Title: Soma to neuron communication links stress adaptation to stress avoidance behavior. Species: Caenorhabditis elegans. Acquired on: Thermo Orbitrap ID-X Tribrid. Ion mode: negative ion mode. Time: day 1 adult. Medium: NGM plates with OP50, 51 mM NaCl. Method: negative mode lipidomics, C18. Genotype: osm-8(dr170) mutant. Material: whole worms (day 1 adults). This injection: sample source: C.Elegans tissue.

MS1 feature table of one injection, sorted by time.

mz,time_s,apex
474.286,769,3.8e4
393.176,769,3.7e4
722.512,770,7.3e4
453.234,770,4.6e4
892.528,772,6.0e4
868.606,773,2.6e5
810.526,773,2.6e5
690.552,775,2.5e5
663.533,775,9.7e4
748.528,775,5.3e4
761.553,775,5.0e4
549.255,775,4.7e4
371.134,775,4.3e4
736.528,776,1.4e5
850.595,776,7.8e4
437.202,776,4.4e4
305.023,776,4.2e4
760.528,778,9.3e4
815.661,778,7.3e4
834.525,778,6.0e4
435.187,778,3.6e4
759.554,780,2.6e5
819.622,780,1.9e5
561.255,780,4.5e4
938.609,781,2.4e5
784.512,781,1.6e5
742.539,781,1.1e5
792.575,781,5.1e4
289.998,781,4.9e4
746.533,783,5.5e4
537.346,783,5.0e4
842.590,783,4.7e4
477.306,783,4.2e4
473.311,783,4.1e4
497.311,783,4.1e4
256.200,784,9.8e4
859.581,784,7.5e4
443.301,784,5.6e4
780.553,784,5.4e4
551.271,784,5.2e4
